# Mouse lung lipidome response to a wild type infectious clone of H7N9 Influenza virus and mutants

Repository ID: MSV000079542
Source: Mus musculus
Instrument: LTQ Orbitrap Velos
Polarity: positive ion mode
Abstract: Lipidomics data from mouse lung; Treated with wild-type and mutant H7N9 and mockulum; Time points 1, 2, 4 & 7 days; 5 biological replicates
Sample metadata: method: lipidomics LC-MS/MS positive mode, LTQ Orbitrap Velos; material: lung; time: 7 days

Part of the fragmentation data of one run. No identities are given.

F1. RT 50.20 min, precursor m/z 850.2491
Mass	norm. int.
832.6693	100
815.1100	1000
665.5862	92
577.0699	100
503.1812	183
445.1231	185
429.1546	173
371.0663	156
355.0222	616
281.0724	85

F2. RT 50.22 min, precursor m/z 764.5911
Mass	norm. int.
624.5053	111
340.2927	29
339.2888	27
338.2776	25
337.2736	33
185.0769	118
184.0733	1000
124.9997	30
95.0858	17
91.0545	16

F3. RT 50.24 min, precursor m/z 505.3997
Mass	norm. int.
489.2184	218
488.3537	488
487.3549	1000
470.1919	108
460.3690	366
417.1580	116
343.2388	133
282.0704	118
281.0929	183
184.1363	254

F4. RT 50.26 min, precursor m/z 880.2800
Mass	norm. int.
861.6342	363
820.5474	322
817.2463	903
793.4944	343
636.5070	269
505.0596	284
371.0967	340
357.0515	681
356.0405	335
355.0781	1000

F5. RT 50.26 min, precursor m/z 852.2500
Mass	norm. int.
817.1255	1000
793.5601	134
792.6526	85
505.1033	181
446.2533	91
431.0310	93
357.0118	163
356.0349	177
355.0996	285
281.0561	91

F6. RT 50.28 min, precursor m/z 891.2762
Mass	norm. int.
874.7598	92
873.6986	322
872.8132	230
833.5050	94
729.6096	140
728.4760	301
708.6006	377
707.5366	1000
706.6042	589
650.5522	93

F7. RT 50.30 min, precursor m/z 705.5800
Mass	norm. int.
669.5743	53
664.7778	47
643.2603	45
376.0424	48
366.4336	51
319.2421	50
273.1346	51
186.0770	95
185.0771	253
184.0731	1000

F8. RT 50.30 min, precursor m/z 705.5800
Mass	norm. int.
687.6268	146
496.4457	22
186.1251	154
185.0885	260
183.9959	1000

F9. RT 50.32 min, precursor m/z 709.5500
Mass	norm. int.
709.5524	12
187.0810	49
186.0778	311
185.0770	361
184.0734	1000
124.9998	32

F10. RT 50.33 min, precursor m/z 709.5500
Mass	norm. int.
186.9750	63
186.0220	362
185.0310	448
184.0472	1000

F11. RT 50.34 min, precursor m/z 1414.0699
Mass	norm. int.
1355.0908	62
891.6572	44
890.6721	68
889.6676	25
722.6154	83
721.6063	161
720.5632	85
708.5577	628
707.5807	1000
706.6034	607

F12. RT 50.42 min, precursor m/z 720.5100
Mass	norm. int.
702.5367	109
661.4899	237
596.5309	40
537.5508	52
385.3395	30
336.2420	32
198.0143	93
186.0603	39
184.9772	111
184.0051	1000

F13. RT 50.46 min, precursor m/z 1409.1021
Mass	norm. int.
890.3862	41
889.6428	1000
886.6464	23
830.6691	17
809.7964	21
720.5663	78
717.5895	34
706.6036	813
703.6240	626
685.6420	21

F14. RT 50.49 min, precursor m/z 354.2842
Mass	norm. int.
337.2426	342
336.3776	62
309.2973	16
267.0071	45
176.0230	10
175.0743	704
103.0263	1000

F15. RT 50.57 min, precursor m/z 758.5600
Mass	norm. int.
740.6309	82
699.5864	89
617.6835	23
503.0750	168
429.1209	84
355.0789	17
281.1046	136
185.9883	77
185.0126	193
184.0136	1000

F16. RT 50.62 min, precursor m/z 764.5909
Mass	norm. int.
728.6816	10
719.5045	22
707.4203	28
706.5541	952
624.4666	32
623.5194	1000
579.6462	50
184.8254	13
183.9745	109

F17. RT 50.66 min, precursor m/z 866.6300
Mass	norm. int.
848.7115	360
848.0219	142
808.6880	336
807.6709	342
806.6279	195
803.2660	234
683.4478	125
681.6458	1000
593.6300	161
184.0350	134

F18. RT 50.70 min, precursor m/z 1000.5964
Mass	norm. int.
982.7482	1000
965.7388	100
941.6968	292
921.0581	119
889.5582	100
858.5487	86
824.5884	144
663.4885	121
656.5498	115
478.5222	113

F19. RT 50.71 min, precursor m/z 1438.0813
Mass	norm. int.
1380.0903	113
916.6409	82
747.6090	145
746.5983	153
733.5787	986
732.5898	1000
721.6608	114
720.5853	136
707.5668	882
706.5830	983

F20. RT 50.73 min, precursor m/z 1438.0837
Mass	norm. int.
1379.0653	59
915.6023	63
889.6013	54
817.7434	12
746.5978	142
733.5367	19
732.5520	1000
720.5865	132
707.5190	24
706.5621	881

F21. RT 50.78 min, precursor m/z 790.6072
Mass	norm. int.
649.5176	107
605.5489	100
363.2888	75
262.2522	21
207.0526	29
185.0764	32
184.0731	1000
133.1012	22
124.9997	26
95.0856	35

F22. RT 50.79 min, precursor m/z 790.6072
Mass	norm. int.
772.6227	51
732.6030	179
731.6355	18
650.4353	30
649.5653	851
610.7108	19
606.3462	33
605.6194	1000
604.6445	21
184.0464	74

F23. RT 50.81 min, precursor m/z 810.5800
Mass	norm. int.
187.0812	57
186.0778	289
185.0771	333
184.0734	1000
127.0042	19
126.0034	12
124.9999	86
104.1072	17
98.9843	18

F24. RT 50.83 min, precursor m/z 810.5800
Mass	norm. int.
792.5574	44
751.4742	36
750.7196	16
728.6155	70
669.6273	40
498.5102	14
186.9906	61
186.0008	331
184.9604	393
183.9718	1000

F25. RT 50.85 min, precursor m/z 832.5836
Mass	norm. int.
814.5393	123
773.4938	186
772.5161	546
771.5018	120
648.5574	50
647.5321	177
503.1935	29
355.0211	167
281.0313	35
183.9812	1000

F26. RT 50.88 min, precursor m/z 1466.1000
Mass	norm. int.
1407.1964	53
917.7312	44
916.6953	62
915.6156	30
748.6066	88
747.6200	147
746.5865	94
734.5668	597
733.6094	1000
732.6533	613

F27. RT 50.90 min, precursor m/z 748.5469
Mass	norm. int.
730.5940	505
689.5134	187
688.5674	164
607.6261	17
577.5531	45
565.5469	51
564.5989	39
496.4317	26
492.3000	24
184.0152	1000

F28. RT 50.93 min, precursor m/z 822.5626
Mass	norm. int.
805.6223	60
804.5410	1000
763.5315	370
762.5337	452
639.6229	132
638.5410	83
637.5717	87
496.3276	57
478.3064	96
183.9721	879

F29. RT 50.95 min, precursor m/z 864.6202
Mass	norm. int.
846.6116	190
830.5183	23
806.6218	1000
805.5786	28
804.7046	38
766.9496	29
679.5596	173
591.7866	23
577.6941	33
184.1231	22

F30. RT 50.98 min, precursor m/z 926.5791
Mass	norm. int.
909.4415	116
908.5983	1000
890.7195	126
867.6206	363
866.6316	321
849.6190	143
794.6412	119
750.4597	115
552.2685	133
550.3391	154
